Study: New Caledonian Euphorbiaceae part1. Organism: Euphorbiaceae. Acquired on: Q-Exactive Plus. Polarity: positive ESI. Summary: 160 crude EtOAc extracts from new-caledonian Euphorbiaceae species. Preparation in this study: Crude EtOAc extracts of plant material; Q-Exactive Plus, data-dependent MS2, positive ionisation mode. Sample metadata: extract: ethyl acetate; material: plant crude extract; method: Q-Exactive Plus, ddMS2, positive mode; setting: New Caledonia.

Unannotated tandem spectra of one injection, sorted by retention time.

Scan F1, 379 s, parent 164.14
71.930 → 1
72.938 → 16
81.070 → 1
90.948 → 6
93.070 → 1
99.948 → 2
100.025 → 1
107.086 → 3
113.964 → 53
115.943 → 1
131.974 → 14
133.953 → 2
140.972 → 1
147.044 → 1
154.991 → 2
164.143 → 100

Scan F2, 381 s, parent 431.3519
69.070 → 20
81.070 → 39
83.086 → 17
93.070 → 19
95.086 → 90
107.086 → 53
109.101 → 100
119.086 → 31
121.101 → 52
123.117 → 26
133.101 → 30
135.117 → 46
147.117 → 31
149.133 → 18
161.132 → 25
167.107 → 19
177.127 → 19
203.179 → 27

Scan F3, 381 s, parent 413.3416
69.071 → 24
81.070 → 57
93.070 → 19
95.086 → 99
107.086 → 53
109.101 → 100
119.086 → 30
121.101 → 60
123.117 → 23
133.101 → 33
135.117 → 28
147.117 → 33
149.132 → 18
159.117 → 19
161.132 → 30
163.148 → 20
175.148 → 18
203.179 → 24

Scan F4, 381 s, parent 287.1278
118.968 → 7
159.080 → 4
173.096 → 18
187.112 → 3
200.083 → 4
201.091 → 5
215.106 → 3
217.086 → 8
233.081 → 31
235.895 → 11
240.875 → 5
243.138 → 4
245.081 → 18
245.117 → 4
259.096 → 5
269.116 → 5
272.104 → 10
287.127 → 100

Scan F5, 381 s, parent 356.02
246.076 → 4
266.997 → 2
291.042 → 2
302.034 → 5
311.995 → 16
312.997 → 3
313.992 → 7
320.044 → 9
339.990 → 26
340.993 → 9
341.987 → 15
356.016 → 100

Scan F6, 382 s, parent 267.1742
55.055 → 5
83.086 → 5
95.086 → 11
147.080 → 9
161.096 → 5
173.096 → 35
185.096 → 8
187.112 → 4
197.096 → 64
198.100 → 6
199.111 → 4
211.111 → 29
224.119 → 7
225.127 → 30
238.135 → 5
239.143 → 5
252.151 → 11
267.174 → 100

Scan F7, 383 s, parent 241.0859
63.938 → 6
91.055 → 3
103.054 → 3
135.044 → 21
163.039 → 100
164.042 → 4
208.883 → 5
213.091 → 5
223.076 → 3
236.877 → 3
241.086 → 24

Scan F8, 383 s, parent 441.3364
69.070 → 25
81.070 → 64
95.086 → 100
107.086 → 41
109.101 → 59
119.086 → 27
121.101 → 45
123.117 → 42
133.101 → 31
135.117 → 45
137.132 → 56
147.117 → 32
149.133 → 27
161.132 → 26
163.148 → 21
187.148 → 38
189.163 → 21
191.179 → 28

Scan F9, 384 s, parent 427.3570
67.055 → 27
69.070 → 50
81.070 → 100
83.086 → 45
93.070 → 36
95.086 → 83
97.029 → 37
97.102 → 29
99.081 → 39
107.086 → 49
109.101 → 72
121.101 → 49
123.117 → 27
135.117 → 50
137.133 → 27
147.117 → 22
149.132 → 36
161.132 → 26

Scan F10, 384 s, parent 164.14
72.938 → 17
90.948 → 6
99.948 → 2
107.086 → 2
113.964 → 67
115.943 → 2
131.974 → 16
133.953 → 2
135.104 → 2
147.044 → 4
164.143 → 100

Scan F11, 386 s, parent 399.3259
69.070 → 12
81.070 → 60
83.086 → 12
95.086 → 86
107.086 → 13
109.101 → 45
121.101 → 14
123.117 → 43
135.117 → 17
137.132 → 100
147.117 → 14
149.132 → 14
159.117 → 12
161.132 → 11
173.132 → 18
175.148 → 15
201.164 → 11
203.179 → 15

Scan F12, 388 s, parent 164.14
63.948 → 3
72.938 → 19
90.948 → 8
99.948 → 2
100.025 → 2
107.086 → 2
113.964 → 70
115.943 → 2
131.974 → 19
133.954 → 2
164.143 → 100

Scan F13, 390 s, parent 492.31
155.068 → 4
208.094 → 15
209.098 → 3
292.151 → 4
306.204 → 78
307.207 → 24
378.225 → 5
379.227 → 2
405.236 → 9
406.239 → 4
420.272 → 100
421.275 → 47
422.278 → 4
492.312 → 34

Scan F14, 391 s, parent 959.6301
208.094 → 3
306.204 → 17
378.225 → 3
405.236 → 8
420.272 → 39
421.277 → 4
491.310 → 100
492.312 → 11

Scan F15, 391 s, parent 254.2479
55.055 → 30
57.071 → 56
69.071 → 87
71.086 → 34
81.070 → 37
83.086 → 100
95.086 → 31
97.065 → 26
97.102 → 70
100.076 → 29
109.102 → 22
111.117 → 28
114.092 → 30
121.101 → 26
135.117 → 33
149.133 → 23
219.211 → 22
254.248 → 20

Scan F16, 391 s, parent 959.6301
208.094 → 4
306.204 → 20
307.207 → 5
378.225 → 3
405.236 → 7
406.240 → 2
420.272 → 45
421.276 → 14
491.310 → 100
492.313 → 40
493.316 → 3

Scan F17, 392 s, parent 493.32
155.068 → 3
208.094 → 9
209.098 → 6
293.155 → 2
306.204 → 33
307.207 → 56
308.210 → 10
379.228 → 5
405.236 → 2
406.239 → 9
407.241 → 2
420.272 → 16
421.275 → 100
422.278 → 27
493.315 → 22

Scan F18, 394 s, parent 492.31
155.068 → 4
208.094 → 14
292.152 → 3
306.204 → 80
307.207 → 24
378.225 → 5
379.229 → 2
405.237 → 9
406.239 → 4
420.272 → 100
421.276 → 47
422.279 → 5
492.312 → 33

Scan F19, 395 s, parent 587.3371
99.081 → 4
435.216 → 100
436.220 → 13
449.231 → 3
483.251 → 3
489.264 → 3
501.263 → 5
527.277 → 5
569.327 → 18
587.339 → 6

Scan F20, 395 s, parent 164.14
72.938 → 18
90.948 → 6
99.948 → 2
107.086 → 3
113.964 → 68
115.943 → 2
121.101 → 1
131.974 → 17
133.953 → 2
164.143 → 100

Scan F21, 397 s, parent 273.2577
69.070 → 73
81.070 → 65
83.086 → 36
95.086 → 100
107.086 → 60
109.101 → 81
111.117 → 34
121.101 → 64
123.117 → 77
135.117 → 82
137.132 → 58
149.132 → 92
163.148 → 87
175.148 → 35
177.163 → 51
203.179 → 38
217.195 → 40
273.258 → 89

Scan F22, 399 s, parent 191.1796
55.055 → 7
57.071 → 4
69.071 → 27
81.070 → 15
83.086 → 14
93.070 → 22
95.086 → 68
97.102 → 10
107.086 → 43
109.101 → 45
121.101 → 83
122.105 → 4
123.117 → 7
135.117 → 70
136.120 → 4
149.133 → 21
163.028 → 5
191.179 → 100

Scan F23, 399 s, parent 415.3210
81.070 → 48
95.086 → 100
107.086 → 54
109.101 → 63
121.101 → 61
133.101 → 47
135.117 → 66
147.117 → 55
149.132 → 60
159.117 → 46
161.132 → 41
163.111 → 34
163.148 → 35
173.132 → 72
177.127 → 56
187.148 → 35
191.143 → 81
205.158 → 46

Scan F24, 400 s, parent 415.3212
81.070 → 45
93.070 → 35
95.086 → 96
107.086 → 50
109.101 → 72
119.086 → 40
121.101 → 76
133.101 → 54
135.117 → 78
145.101 → 35
147.117 → 51
149.132 → 57
159.117 → 56
161.132 → 41
173.132 → 72
177.128 → 60
191.143 → 100
205.159 → 41

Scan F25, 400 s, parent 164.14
72.938 → 19
90.948 → 9
99.949 → 2
107.086 → 3
113.964 → 76
115.943 → 2
131.974 → 19
133.954 → 2
164.143 → 100

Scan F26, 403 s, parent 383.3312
69.070 → 18
81.070 → 78
93.070 → 17
95.086 → 100
105.070 → 14
107.086 → 38
109.101 → 51
119.086 → 22
121.101 → 34
123.117 → 33
133.102 → 18
135.117 → 36
137.132 → 88
147.117 → 30
149.132 → 39
161.132 → 38
163.148 → 23
175.148 → 18

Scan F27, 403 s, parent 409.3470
81.070 → 55
95.086 → 90
107.086 → 56
109.101 → 61
119.086 → 35
121.101 → 48
135.117 → 53
147.117 → 53
149.132 → 100
161.132 → 37
163.148 → 96
175.148 → 34
187.148 → 37
189.164 → 39
215.180 → 37
255.210 → 49
269.226 → 41
409.346 → 50

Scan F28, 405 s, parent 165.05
72.938 → 8
74.938 → 2
84.946 → 4
90.948 → 2
98.961 → 3
102.957 → 4
113.964 → 23
115.964 → 100
116.972 → 30
131.974 → 6
133.975 → 12
142.966 → 5
163.039 → 20

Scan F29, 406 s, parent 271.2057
55.055 → 7
69.070 → 19
83.086 → 12
97.102 → 8
133.065 → 15
145.065 → 7
147.080 → 15
159.081 → 10
173.096 → 12
175.112 → 100
176.115 → 7
187.112 → 17
189.127 → 76
190.131 → 6
201.127 → 74
215.143 → 22
229.159 → 18
271.206 → 22

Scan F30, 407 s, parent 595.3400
116.972 → 2
303.089 → 2
480.217 → 21
481.218 → 3
494.232 → 6
495.240 → 34
496.248 → 21
497.254 → 3
511.271 → 67
512.275 → 10
513.251 → 7
513.288 → 5
529.282 → 100
530.285 → 15
531.298 → 45
532.302 → 5
571.329 → 7
572.325 → 3

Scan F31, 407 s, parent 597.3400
480.214 → 2
481.220 → 14
482.213 → 20
495.232 → 7
496.242 → 22
497.239 → 36
498.243 → 20
511.271 → 7
512.274 → 30
513.268 → 77
514.264 → 13
515.233 → 8
529.281 → 8
530.285 → 50
531.279 → 100
532.294 → 29
533.294 → 48
534.296 → 6

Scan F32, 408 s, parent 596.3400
303.090 → 4
480.217 → 27
481.218 → 13
482.212 → 5
494.231 → 4
495.240 → 38
496.246 → 36
497.246 → 15
498.245 → 6
511.272 → 75
512.275 → 42
513.269 → 30
514.291 → 3
529.282 → 100
530.285 → 54
531.293 → 59
532.301 → 25
533.296 → 15

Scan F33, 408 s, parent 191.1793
55.055 → 11
57.071 → 6
67.055 → 8
69.071 → 21
79.055 → 10
81.070 → 25
83.086 → 19
93.070 → 32
95.086 → 71
97.102 → 15
105.070 → 6
107.086 → 54
109.101 → 54
121.101 → 79
123.117 → 12
135.117 → 100
149.132 → 26
191.179 → 80

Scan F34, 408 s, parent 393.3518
69.070 → 35
81.070 → 49
95.086 → 75
107.086 → 23
109.101 → 57
121.101 → 25
123.117 → 48
137.132 → 35
145.101 → 20
159.117 → 20
173.132 → 21
187.148 → 24
199.148 → 31
213.164 → 30
215.179 → 21
241.195 → 30
269.226 → 62
393.352 → 100

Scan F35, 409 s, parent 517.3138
64.056 → 7
64.060 → 8
243.048 → 13
245.063 → 100
246.066 → 4
517.312 → 86

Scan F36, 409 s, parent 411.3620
69.071 → 30
81.071 → 54
95.086 → 100
107.086 → 65
109.102 → 74
119.086 → 38
121.102 → 59
123.117 → 42
133.101 → 35
135.117 → 57
147.117 → 39
149.133 → 50
161.133 → 36
163.148 → 54
175.148 → 30
177.164 → 29
189.164 → 47
203.180 → 31

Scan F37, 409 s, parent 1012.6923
463.243 → 3
465.269 → 3
495.236 → 6
497.251 → 5
499.272 → 10
511.272 → 14
513.288 → 33
514.292 → 6
515.309 → 12
517.283 → 56
518.287 → 7
529.283 → 27
530.285 → 4
531.299 → 61
532.304 → 10
533.310 → 7
971.665 → 100
972.667 → 29

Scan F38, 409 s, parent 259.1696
95.086 → 5
107.086 → 7
119.086 → 8
121.101 → 4
131.085 → 7
133.101 → 4
143.085 → 7
145.101 → 9
157.101 → 12
159.117 → 4
171.117 → 18
175.111 → 10
177.091 → 4
185.132 → 6
213.164 → 100
214.167 → 8
231.174 → 6
259.169 → 12

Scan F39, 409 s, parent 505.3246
155.066 → 2
208.094 → 12
306.166 → 3
306.203 → 2
320.219 → 60
321.223 → 6
392.239 → 6
419.251 → 10
420.271 → 3
434.287 → 100
435.292 → 12
505.325 → 65

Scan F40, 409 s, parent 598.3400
118.967 → 3
482.213 → 24
483.214 → 12
484.211 → 3
496.230 → 10
497.236 → 44
498.241 → 43
499.242 → 15
512.269 → 3
513.268 → 75
514.269 → 50
515.262 → 21
516.250 → 3
531.279 → 100
532.281 → 63
533.292 → 54
534.297 → 30
535.293 → 8

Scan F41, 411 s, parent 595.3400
480.217 → 22
494.232 → 8
495.241 → 38
496.248 → 24
511.272 → 83
512.275 → 12
513.254 → 8
513.280 → 8
529.283 → 100
530.286 → 13
531.299 → 48
532.304 → 6
571.326 → 7

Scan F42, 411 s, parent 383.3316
67.055 → 9
69.071 → 10
81.070 → 52
93.070 → 10
95.086 → 71
107.086 → 15
109.101 → 37
119.086 → 9
121.101 → 15
123.117 → 31
135.117 → 17
137.133 → 100
147.117 → 10
149.133 → 15
159.117 → 10
161.133 → 13
175.148 → 9
187.148 → 12

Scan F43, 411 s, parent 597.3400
481.221 → 11
482.215 → 23
495.237 → 3
496.242 → 26
497.240 → 40
498.245 → 21
511.269 → 8
512.276 → 37
513.268 → 75
514.275 → 11
515.235 → 3
515.283 → 8
529.279 → 8
530.286 → 47
531.279 → 100
532.298 → 32
533.295 → 48
534.296 → 6

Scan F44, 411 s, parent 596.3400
480.217 → 22
481.218 → 12
482.213 → 5
494.231 → 6
495.241 → 40
496.246 → 35
497.246 → 16
498.245 → 4
511.272 → 71
512.275 → 35
513.269 → 29
514.286 → 4
515.262 → 5
529.283 → 100
530.287 → 52
531.293 → 61
532.301 → 24
533.295 → 13

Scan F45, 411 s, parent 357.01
64.044 → 2
268.995 → 1
313.992 → 1
340.993 → 6
341.987 → 39
342.992 → 3
357.011 → 100

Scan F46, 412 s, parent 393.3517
69.070 → 36
81.070 → 52
83.086 → 23
95.086 → 77
107.086 → 30
109.101 → 61
119.086 → 21
121.101 → 26
123.117 → 50
137.132 → 36
171.117 → 24
185.132 → 23
187.148 → 26
199.148 → 31
213.164 → 28
241.195 → 28
269.226 → 58
393.351 → 100

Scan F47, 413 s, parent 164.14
71.930 → 2
72.938 → 21
90.948 → 8
99.949 → 2
107.086 → 3
113.964 → 79
115.943 → 2
131.974 → 19
133.954 → 2
135.104 → 2
154.990 → 2
164.143 → 100

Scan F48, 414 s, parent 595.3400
109.101 → 3
153.018 → 3
465.265 → 3
480.216 → 21
481.218 → 3
494.233 → 6
495.240 → 33
496.248 → 22
497.253 → 3
511.271 → 75
512.275 → 11
513.252 → 9
529.282 → 100
530.285 → 17
531.298 → 45
532.301 → 6
571.327 → 5
572.328 → 3

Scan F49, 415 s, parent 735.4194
179.042 → 3
181.071 → 4
195.086 → 2
237.084 → 4
253.079 → 5
370.198 → 3
400.208 → 2
441.236 → 16
457.231 → 100
458.234 → 10
471.209 → 3
472.218 → 3
499.241 → 4
513.258 → 5
514.265 → 6
678.349 → 3
679.355 → 10
735.419 → 45

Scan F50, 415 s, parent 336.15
131.000 → 20
140.984 → 19
143.000 → 16
155.000 → 20
157.016 → 49
159.011 → 14
167.000 → 15
169.016 → 30
170.995 → 26
174.990 → 70
176.985 → 19
183.031 → 14
185.011 → 32
189.005 → 100
191.000 → 25
203.021 → 28
223.026 → 14
225.042 → 30

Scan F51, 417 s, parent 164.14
72.938 → 22
90.948 → 9
99.948 → 2
107.086 → 3
113.964 → 86
115.943 → 2
131.974 → 22
133.953 → 2
135.044 → 5
136.047 → 2
145.028 → 2
147.044 → 2
154.990 → 2
164.143 → 100

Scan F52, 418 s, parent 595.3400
63.939 → 23
262.086 → 21
280.096 → 18
294.076 → 46
449.235 → 26
450.242 → 23
451.251 → 24
463.253 → 11
465.266 → 66
466.268 → 10
467.282 → 100
468.289 → 11
491.259 → 11
495.234 → 12
496.246 → 12
511.272 → 44
529.283 → 47
531.298 → 44

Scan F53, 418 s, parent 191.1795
55.055 → 6
57.071 → 3
64.057 → 6
69.071 → 22
79.055 → 4
81.070 → 11
83.086 → 13
93.070 → 19
95.086 → 65
97.101 → 8
107.086 → 36
109.101 → 32
111.117 → 3
121.101 → 66
123.117 → 7
135.117 → 60
149.133 → 15
191.179 → 100

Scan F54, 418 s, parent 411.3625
81.070 → 49
93.070 → 27
95.086 → 90
107.086 → 64
109.101 → 53
119.086 → 27
121.101 → 56
123.117 → 26
133.101 → 23
135.117 → 38
147.117 → 21
149.132 → 58
161.132 → 30
163.148 → 100
175.148 → 32
177.164 → 42
189.164 → 55
203.180 → 42

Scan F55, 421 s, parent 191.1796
55.055 → 8
57.070 → 4
69.070 → 26
79.055 → 4
81.070 → 12
83.086 → 14
93.070 → 20
95.086 → 71
97.102 → 13
107.086 → 40
109.101 → 37
121.101 → 80
122.105 → 5
123.117 → 7
135.117 → 70
136.120 → 4
149.133 → 15
191.179 → 100

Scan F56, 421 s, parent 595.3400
245.047 → 10
261.079 → 17
262.086 → 26
263.094 → 9
280.096 → 20
281.104 → 18
294.076 → 53
432.196 → 12
447.220 → 14
449.235 → 70
450.242 → 17
451.251 → 26
463.251 → 11
465.267 → 34
467.283 → 100
468.286 → 12
529.282 → 13
531.296 → 7

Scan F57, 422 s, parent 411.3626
81.070 → 40
93.070 → 24
95.086 → 100
107.086 → 60
109.101 → 52
119.086 → 23
121.101 → 64
123.117 → 23
133.101 → 22
135.117 → 37
147.117 → 18
149.133 → 49
161.132 → 31
163.148 → 77
175.148 → 31
177.164 → 24
189.164 → 41
203.179 → 25

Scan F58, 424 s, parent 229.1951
81.070 → 8
93.070 → 6
95.086 → 11
107.086 → 10
109.101 → 9
119.086 → 10
121.101 → 14
131.086 → 11
133.101 → 9
135.117 → 8
145.101 → 20
147.117 → 16
159.117 → 56
173.132 → 55
174.136 → 5
187.148 → 19
201.164 → 8
229.195 → 100

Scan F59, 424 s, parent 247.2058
63.989 → 15
81.071 → 18
95.086 → 45
107.086 → 32
109.102 → 22
119.086 → 33
121.101 → 33
123.081 → 68
133.101 → 30
135.117 → 15
147.117 → 15
159.117 → 53
163.148 → 17
173.132 → 68
175.148 → 85
201.164 → 21
229.195 → 100
247.206 → 42

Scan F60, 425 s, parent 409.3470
81.070 → 62
93.070 → 34
95.086 → 100
107.086 → 81
109.101 → 64
119.086 → 32
121.101 → 79
123.117 → 35
133.101 → 36
135.117 → 54
147.117 → 37
149.132 → 53
159.117 → 34
161.132 → 46
163.148 → 80
173.132 → 33
175.148 → 31
189.164 → 28

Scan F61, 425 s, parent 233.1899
81.070 → 7
95.086 → 7
105.070 → 10
107.086 → 8
109.101 → 6
119.086 → 13
121.101 → 8
123.080 → 13
133.101 → 6
145.101 → 12
159.117 → 27
161.132 → 97
162.135 → 6
173.132 → 13
186.141 → 6
215.179 → 100
216.183 → 9
233.190 → 13

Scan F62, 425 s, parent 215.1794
81.070 → 2
95.086 → 5
105.070 → 3
107.086 → 5
109.101 → 2
119.086 → 7
121.101 → 5
131.085 → 6
133.101 → 4
145.101 → 11
147.117 → 6
159.117 → 34
160.120 → 3
172.124 → 3
173.132 → 15
186.140 → 5
187.148 → 5
215.179 → 100

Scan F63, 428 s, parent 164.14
72.938 → 22
90.948 → 8
99.948 → 2
107.086 → 3
113.964 → 79
115.943 → 2
131.974 → 20
133.954 → 2
154.990 → 2
164.143 → 100

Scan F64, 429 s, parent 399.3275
81.070 → 44
95.086 → 100
107.086 → 47
109.101 → 74
119.086 → 24
121.101 → 70
123.117 → 27
127.112 → 25
133.101 → 37
135.117 → 45
137.133 → 30
147.117 → 30
149.132 → 34
159.117 → 26
161.133 → 27
177.164 → 77
203.143 → 39
203.179 → 30

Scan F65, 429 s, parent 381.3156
81.070 → 47
93.070 → 28
95.086 → 100
105.070 → 28
107.086 → 64
109.101 → 67
119.086 → 35
121.101 → 72
133.101 → 48
135.117 → 52
137.132 → 26
147.117 → 53
149.132 → 27
159.117 → 39
161.132 → 43
177.164 → 32
189.164 → 29
203.179 → 49

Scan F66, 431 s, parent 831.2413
57.913 → 3
68.888 → 3
184.073 → 8
189.041 → 4
195.971 → 4
230.050 → 5
305.927 → 4
367.256 → 4
584.794 → 4
619.195 → 4
699.410 → 4
787.248 → 6
831.242 → 100

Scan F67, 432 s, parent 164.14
72.938 → 24
90.948 → 9
99.948 → 2
107.086 → 2
113.964 → 88
115.943 → 2
131.974 → 23
133.954 → 2
154.990 → 2
164.143 → 100

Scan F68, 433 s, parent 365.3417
55.055 → 42
57.071 → 54
67.055 → 25
69.071 → 100
71.086 → 45
81.070 → 64
83.086 → 81
85.102 → 17
93.070 → 13
95.086 → 63
97.102 → 67
107.086 → 15
109.101 → 31
111.117 → 22
121.101 → 19
123.117 → 18
135.117 → 17
147.117 → 14

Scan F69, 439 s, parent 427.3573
69.070 → 60
81.070 → 62
83.086 → 31
93.070 → 37
95.086 → 100
105.070 → 28
107.086 → 67
109.101 → 78
119.086 → 40
121.101 → 78
123.117 → 39
133.101 → 37
135.117 → 68
147.117 → 44
149.132 → 40
161.132 → 54
163.148 → 34
173.132 → 27

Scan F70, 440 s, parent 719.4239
59.932 → 1
89.060 → 1
94.027 → 1
114.092 → 1
163.049 → 1
193.166 → 1
230.148 → 1
370.199 → 8
371.203 → 1
387.922 → 1
441.237 → 18
442.239 → 1
462.853 → 1
476.080 → 1
518.016 → 1
663.357 → 1
719.424 → 100

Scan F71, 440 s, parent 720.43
67.016 → 1
81.070 → 1
94.027 → 1
95.086 → 1
96.081 → 1
114.092 → 8
115.076 → 1
163.048 → 1
370.200 → 13
371.203 → 5
422.695 → 1
441.236 → 34
442.239 → 10
619.251 → 1
720.427 → 100

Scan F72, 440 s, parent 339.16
132.996 → 16
144.996 → 15
159.011 → 20
169.032 → 18
171.011 → 25
172.990 → 22
173.027 → 18
174.991 → 15
176.985 → 57
185.027 → 15
187.006 → 41
189.006 → 23
191.001 → 100
201.022 → 18
203.001 → 16
205.017 → 28
213.022 → 15
227.037 → 20

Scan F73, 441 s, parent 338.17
131.000 → 20
143.000 → 16
155.000 → 14
157.016 → 24
165.021 → 15
167.037 → 17
169.016 → 22
170.995 → 26
171.032 → 16
174.990 → 58
176.986 → 15
183.032 → 16
185.011 → 38
189.006 → 100
191.001 → 24
199.026 → 20
203.021 → 24
225.042 → 18

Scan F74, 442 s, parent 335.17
72.938 → 10
81.071 → 7
90.948 → 10
128.964 → 7
165.037 → 6
189.006 → 6
215.054 → 9
237.058 → 18
243.069 → 7
255.067 → 21
281.099 → 13
283.115 → 18
285.130 → 8
329.121 → 15
331.136 → 45
332.141 → 6
333.152 → 100
335.168 → 69
